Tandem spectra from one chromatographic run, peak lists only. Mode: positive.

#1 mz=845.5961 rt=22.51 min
90.9766 3
226.9510 7
643.4287 3
845.5961 100

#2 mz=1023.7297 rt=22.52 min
90.9764 3
226.9527 3
727.5016 1
799.5170 2
1021.7167 6
1023.7310 100

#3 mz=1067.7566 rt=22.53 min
90.9769 1
226.9523 3
771.5222 3
785.4994 2
843.5455 3
844.5466 1
1065.7489 3
1067.7570 100

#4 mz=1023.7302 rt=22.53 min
90.9766 2
158.9644 1
226.9512 3
727.4951 2
799.5195 1
1021.7139 4
1023.7301 100

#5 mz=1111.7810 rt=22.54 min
90.9763 4
158.9639 4
226.9517 10
362.9279 2
430.9128 4
498.9012 2
566.8839 2
634.8771 2
702.8658 2
815.5445 3
816.5533 2
829.5299 2
887.5691 2
888.5657 2
1109.7606 2
1111.7811 100

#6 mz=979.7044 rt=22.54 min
90.9770 3
226.9516 3
362.9268 2
977.6874 6
979.7041 100

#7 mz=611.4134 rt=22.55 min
610.4017 3
610.9061 2
611.4128 100

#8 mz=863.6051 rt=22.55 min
90.9763 2
226.9518 3
863.6056 100

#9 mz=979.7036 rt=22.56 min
90.9770 2
158.9644 2
226.9521 3
977.6873 4
979.7039 100

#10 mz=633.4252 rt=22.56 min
90.9766 13
158.9643 3
226.9517 27
227.9556 1
294.9404 3
362.9264 7
430.9147 3
633.4260 100

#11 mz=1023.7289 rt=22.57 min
90.9768 2
226.9518 3
799.5164 2
1021.7123 4
1023.7303 100

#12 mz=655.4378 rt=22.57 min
226.9517 1
655.4387 100

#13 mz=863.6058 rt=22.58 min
90.9769 1
226.9517 2
551.3032 1
863.6052 100

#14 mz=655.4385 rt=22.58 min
226.9517 1
309.2809 1
655.4395 100

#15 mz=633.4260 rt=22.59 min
90.9766 14
158.9644 3
226.9516 32
294.9385 3
362.9271 9
430.9135 2
599.4148 1
633.4259 100

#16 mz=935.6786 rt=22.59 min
90.9769 4
226.9518 4
865.6078 2
933.6526 4
935.6777 100

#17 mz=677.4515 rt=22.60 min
226.9514 1
677.4521 100

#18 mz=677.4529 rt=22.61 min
90.9760 2
226.9524 2
270.9787 1
305.2497 1
309.2780 1
611.4106 1
642.4332 1
643.4377 1
675.4427 1
677.4520 100

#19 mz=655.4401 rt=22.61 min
226.9523 1
309.2785 1
621.4250 1
621.9281 1
653.4392 1
655.4385 100

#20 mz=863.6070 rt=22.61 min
90.9766 2
226.9522 3
863.6064 100

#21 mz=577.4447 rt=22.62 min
575.4135 17
577.4429 100

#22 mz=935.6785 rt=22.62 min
90.9768 4
226.9521 5
362.9266 4
933.6482 20
935.6786 100

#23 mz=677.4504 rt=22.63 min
226.9516 1
309.2812 1
643.4410 1
643.9417 1
675.4417 1
677.4523 100

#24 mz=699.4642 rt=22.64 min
90.9769 7
158.9649 2
226.9516 8
309.2791 2
362.9262 5
430.9140 2
633.4166 2
699.4659 100

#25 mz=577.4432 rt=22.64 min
575.4131 17
577.4438 100

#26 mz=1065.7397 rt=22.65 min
90.9766 3
226.9513 5
385.3048 3
771.5236 4
843.5454 5
1065.7413 100

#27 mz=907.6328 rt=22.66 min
90.9767 6
158.9646 2
226.9522 9
362.9268 6
430.9144 6
907.6329 100

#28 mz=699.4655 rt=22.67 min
90.9768 6
158.9646 2
226.9517 10
294.9380 2
309.2790 1
362.9266 4
430.9144 3
665.4528 2
665.9540 1
699.4653 100

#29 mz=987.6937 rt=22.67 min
90.9770 3
226.9527 4
987.6936 100

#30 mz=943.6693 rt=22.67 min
90.9765 3
226.9518 4
943.6682 100

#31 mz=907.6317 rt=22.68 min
90.9765 6
158.9642 2
226.9511 8
294.9377 1
362.9260 6
430.9151 5
595.3287 1
907.6317 100

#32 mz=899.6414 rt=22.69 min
226.9509 4
339.3259 11
899.6409 100

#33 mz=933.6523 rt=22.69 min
90.9763 2
226.9514 3
933.6524 100

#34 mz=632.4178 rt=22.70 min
90.9765 24
158.9641 5
226.9516 50
294.9384 5
309.2786 2
362.9270 13
430.9122 5
632.4177 100

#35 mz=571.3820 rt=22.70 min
226.9521 4
571.3815 100

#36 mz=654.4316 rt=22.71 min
90.9769 2
226.9521 3
654.4323 100

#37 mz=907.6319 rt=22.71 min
90.9768 11
158.9635 3
226.9522 13
294.9396 1
362.9273 7
430.9141 11
498.9005 2
595.3318 2
907.6319 100

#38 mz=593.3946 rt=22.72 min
199.1715 2
256.9634 2
593.3956 100

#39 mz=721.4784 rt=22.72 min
90.9773 2
226.9522 4
309.2803 2
654.4360 2
655.4389 2
687.4669 3
687.9637 3
721.4790 100

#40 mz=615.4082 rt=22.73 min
226.9519 2
584.3918 4
612.9156 3
613.4277 3
615.4094 100

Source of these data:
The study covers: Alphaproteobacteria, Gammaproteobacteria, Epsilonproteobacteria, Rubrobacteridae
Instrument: maXis
Sample: material: bacterial cells; method: C18 reversed phase, positive ESI, maXis QToF; extract: acetone extract of biomass
Dataset: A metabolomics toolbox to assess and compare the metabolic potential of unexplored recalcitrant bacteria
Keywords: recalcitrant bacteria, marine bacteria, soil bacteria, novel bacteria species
